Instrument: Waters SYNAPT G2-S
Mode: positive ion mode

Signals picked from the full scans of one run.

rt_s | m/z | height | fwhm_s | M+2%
192 | 290.150 | 2.6e3 | 6 | -
192 | 229.154 | 2.4e3 | 23 | -
193 | 165.066 | 3.3e3 | 8 | -
194 | 209.055 | 2.7e3 | 12 | -
199 | 158.117 | 6.3e5 | 19 | -
202 | 179.117 | 2.4e3 | 11 | -
204 | 120.081 | 5.0e3 | 7 | -
204 | 196.073 | 4.0e3 | 13 | -
205 | 180.099 | 1.0e4 | 12 | -
205 | 244.078 | 3.1e3 | 9 | -
206 | 174.149 | 4.6e3 | 8 | -
206 | 160.122 | 3.1e3 | 19 | -
207 | 315.227 | 6.2e3 | 16 | -
208 | 157.076 | 3.7e3 | 5 | -
208 | 203.081 | 3.5e3 | 5 | -
208 | 322.139 | 3.0e3 | 6 | -
208 | 245.092 | 2.9e3 | 5 | -
208 | 263.102 | 2.7e3 | 5 | -
208 | 130.065 | 2.4e3 | 5 | -
209 | 382.148 | 2.8e3 | 5 | -
209 | 188.070 | 2.4e3 | 6 | -
212 | 287.195 | 1.1e4 | 5 | -
212 | 285.075 | 9.9e3 | 5 | -
212 | 301.211 | 9.2e3 | 6 | -
212 | 461.106 | 8.2e3 | 5 | -
212 | 166.084 | 3.2e3 | 7 | -
214 | 431.095 | 2.0e5 | 6 | 3
214 | 255.064 | 1.5e5 | 6 | 1
214 | 150.077 | 9.7e3 | 6 | -
214 | 282.118 | 9.1e3 | 6 | -
214 | 414.104 | 4.8e3 | 7 | -
214 | 221.047 | 4.3e3 | 7 | -
215 | 118.086 | 4.0e4 | 19 | 1
215 | 202.118 | 8.1e3 | 11 | -
216 | 220.117 | 2.1e4 | 5 | -
216 | 181.060 | 1.6e4 | 4 | 3
216 | 202.107 | 1.0e4 | 5 | -
216 | 527.046 | 7.0e3 | 5 | 10
216 | 184.096 | 6.7e3 | 5 | -
216 | 257.079 | 6.3e3 | 4 | -
216 | 279.133 | 5.6e3 | 6 | -
216 | 135.055 | 5.3e3 | 5 | -
216 | 162.055 | 5.1e3 | 6 | -
216 | 165.054 | 4.8e3 | 4 | -
216 | 112.075 | 4.6e3 | 4 | -
216 | 378.083 | 4.3e3 | 5 | -
216 | 477.100 | 3.4e3 | 4 | -
216 | 126.091 | 3.2e3 | 5 | -
216 | 137.059 | 2.5e3 | 4 | -
216 | 172.096 | 2.3e3 | 5 | -
217 | 271.059 | 8.2e4 | 4 | -
217 | 447.090 | 1.4e4 | 5 | -
217 | 330.058 | 1.1e4 | 4 | -
217 | 511.051 | 7.6e3 | 5 | -
217 | 171.076 | 6.6e3 | 5 | -
217 | 132.102 | 5.5e3 | 7 | -
217 | 287.054 | 3.4e3 | 4 | -
217 | 181.133 | 2.9e3 | 4 | -
217 | 202.053 | 2.6e3 | 5 | -
217 | 116.107 | 2.4e3 | 4 | -
217 | 335.021 | 2.4e3 | 4 | -
218 | 165.102 | 6.6e4 | 3 | 1
218 | 215.117 | 2.8e3 | 5 | 72
218 | 137.070 | 2.5e3 | 5 | -
219 | 340.101 | 3.3e4 | 5 | 3
219 | 164.070 | 1.5e4 | 5 | -
219 | 110.060 | 4.6e3 | 7 | -
219 | 179.118 | 2.7e3 | 3 | -
220 | 150.055 | 6.4e3 | 8 | 20
220 | 326.086 | 6.1e3 | 7 | -
222 | 240.108 | 3.1e3 | 11 | -
222 | 166.084 | 2.3e3 | 7 | -
223 | 144.102 | 1.0e6 | 16 | -
223 | 287.195 | 2.3e4 | 5 | -
226 | 104.107 | 1.7e4 | 4 | -
226 | 501.064 | 1.1e4 | 8 | 19
226 | 251.036 | 9.6e3 | 8 | 9
226 | 376.050 | 9.2e3 | 8 | 15
226 | 626.078 | 7.9e3 | 8 | 24
226 | 751.092 | 7.0e3 | 8 | 26
228 | 126.022 | 3.2e4 | 11 | 5
228 | 108.011 | 5.2e3 | 11 | -
228 | 116.107 | 2.9e3 | 4 | -
229 | 195.113 | 6.4e3 | 5 | -
231 | 126.091 | 4.1e4 | 4 | -
231 | 176.164 | 2.0e4 | 4 | -
232 | 171.149 | 2.4e3 | 4 | -
234 | 333.333 | 4.5e3 | 29 | -
235 | 137.071 | 2.1e5 | 4 | -
235 | 145.133 | 4.9e3 | 4 | -
235 | 128.107 | 2.3e3 | 4 | -
238 | 179.004 | 3.4e3 | 7 | -
239 | 140.070 | 3.2e4 | 6 | 1
239 | 332.330 | 2.0e4 | 28 | -
239 | 127.039 | 1.1e4 | 15 | -
239 | 304.299 | 5.8e3 | 28 | -
239 | 360.361 | 5.6e3 | 28 | -
239 | 303.070 | 2.8e3 | 16 | -
240 | 142.122 | 1.5e4 | 5 | -
240 | 218.138 | 2.5e3 | 5 | -
